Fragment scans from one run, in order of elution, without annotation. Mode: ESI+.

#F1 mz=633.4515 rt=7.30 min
101.088=19.8, 111.115=17.3, 154.988=15.7, 243.094=13.6, 317.199=19.4, 343.904=19.8, 405.206=12.0, 419.828=22.2, 507.595=20.1, 549.942=8.9, 559.244=17.9, 633.453=100.0

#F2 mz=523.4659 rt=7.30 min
95.085=14.3, 137.122=25.2, 139.073=17.8, 196.071=14.7, 523.469=100.0

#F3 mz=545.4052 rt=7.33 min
193.077=6.6, 206.891=3.7, 263.041=7.9, 533.353=4.4, 543.244=3.8, 545.400=100.0

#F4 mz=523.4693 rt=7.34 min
164.925=52.7, 225.212=18.2, 245.871=63.7, 265.165=35.5, 327.195=100.0, 479.389=31.8

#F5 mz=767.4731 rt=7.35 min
198.973=71.1, 216.985=11.0, 287.192=18.2, 300.264=13.7, 305.202=17.2, 311.106=11.7, 315.231=14.1, 316.240=14.1, 424.216=17.9, 452.213=12.7, 477.275=13.4, 497.221=5.8, 594.551=7.9, 677.972=12.0, 767.480=100.0

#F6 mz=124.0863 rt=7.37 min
114.963=11.4, 124.086=100.0

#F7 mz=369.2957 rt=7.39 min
333.207=6.9, 367.028=4.8, 369.294=100.0

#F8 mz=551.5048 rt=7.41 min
95.082=7.1, 109.100=13.9, 120.085=9.1, 125.127=9.2, 165.163=7.2, 204.226=4.3, 551.502=100.0

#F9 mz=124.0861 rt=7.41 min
115.963=20.0, 124.085=100.0

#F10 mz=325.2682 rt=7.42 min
215.160=12.2, 240.964=8.6, 265.865=5.0, 267.261=12.7, 284.274=4.9, 285.278=15.3, 289.212=2.2, 295.708=8.0, 323.154=9.0, 325.271=100.0

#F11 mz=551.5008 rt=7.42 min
95.087=7.8, 96.088=6.4, 110.100=5.9, 165.160=7.4, 209.079=6.4, 253.247=4.0, 319.904=4.8, 397.216=4.4, 419.179=6.7, 431.944=1.8, 526.995=7.4, 535.528=3.8, 551.498=100.0

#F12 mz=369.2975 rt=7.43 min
111.039=78.2, 188.909=61.5, 367.277=100.0

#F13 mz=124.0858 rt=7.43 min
114.950=12.3, 124.086=100.0

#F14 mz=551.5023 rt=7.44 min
95.083=14.7, 98.100=7.9, 166.161=7.3, 242.282=4.8, 256.934=4.6, 329.929=5.8, 449.285=4.2, 495.405=8.1, 508.968=6.2, 549.409=4.1, 551.505=100.0

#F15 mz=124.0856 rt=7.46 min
123.995=14.7, 124.085=100.0

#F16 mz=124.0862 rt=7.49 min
123.091=11.1, 124.037=5.0, 124.086=100.0

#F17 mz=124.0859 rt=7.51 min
83.058=9.3, 124.085=100.0

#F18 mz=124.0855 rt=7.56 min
123.970=10.7, 124.086=100.0, 124.126=1.9

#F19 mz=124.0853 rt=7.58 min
123.092=10.3, 124.087=100.0, 124.549=2.6

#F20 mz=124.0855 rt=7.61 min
123.094=4.9, 124.035=6.1, 124.085=100.0

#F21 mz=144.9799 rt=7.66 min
118.966=3.6, 121.966=100.0, 131.964=20.0, 144.983=58.3

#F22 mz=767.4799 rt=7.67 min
175.128=9.0, 198.975=45.9, 200.973=13.3, 216.982=7.9, 291.267=6.4, 299.269=10.2, 372.017=6.2, 395.204=9.8, 423.174=6.8, 424.136=6.6, 451.213=6.6, 475.237=10.3, 497.210=4.3, 505.280=10.0, 523.380=4.3, 536.752=9.0, 577.418=7.5, 593.556=4.5, 595.509=2.6, 765.116=3.2, 767.487=100.0

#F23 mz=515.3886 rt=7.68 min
123.045=7.5, 145.073=6.0, 331.217=7.3, 366.139=5.3, 403.875=8.3, 515.392=100.0

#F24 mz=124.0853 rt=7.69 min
97.030=16.1, 124.084=100.0

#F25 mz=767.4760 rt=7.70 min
198.972=36.4, 216.986=12.7, 217.993=8.1, 287.171=8.3, 288.182=4.2, 299.259=4.4, 315.194=15.3, 316.234=8.3, 423.197=10.3, 437.211=9.3, 453.232=7.0, 475.238=8.1, 479.213=7.8, 545.363=9.1, 593.555=9.5, 705.446=6.8, 764.900=5.0, 767.481=100.0

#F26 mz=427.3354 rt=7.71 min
209.101=9.5, 286.989=10.0, 362.202=5.7, 367.112=6.7, 427.334=100.0

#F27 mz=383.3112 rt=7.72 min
95.090=10.4, 128.123=7.3, 161.018=10.2, 254.287=5.6, 319.057=6.0, 338.338=9.2, 381.295=21.6, 383.309=100.0

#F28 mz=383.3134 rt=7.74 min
196.066=5.5, 240.208=5.5, 248.130=6.3, 321.056=3.4, 327.232=3.8, 338.157=3.8, 338.343=17.8, 339.324=3.8, 339.347=4.6, 339.821=1.0, 367.341=2.6, 381.281=8.8, 381.312=6.1, 383.311=100.0

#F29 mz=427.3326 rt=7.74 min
321.055=7.9, 351.180=5.4, 380.180=11.0, 425.183=9.9, 425.292=5.6, 425.669=3.7, 427.338=100.0

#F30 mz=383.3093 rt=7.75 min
86.080=8.5, 96.090=7.4, 132.104=9.8, 195.172=6.9, 219.218=4.9, 303.304=6.0, 338.342=36.6, 339.343=13.7, 366.344=5.7, 381.164=1.7, 381.204=5.8, 381.293=8.0, 381.330=7.5, 383.307=100.0

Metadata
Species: Staphylococcus aureus
MS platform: maXis
Material: bacterial isolate extract
Extract: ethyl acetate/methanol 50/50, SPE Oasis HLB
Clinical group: atopic dermatitis
Project: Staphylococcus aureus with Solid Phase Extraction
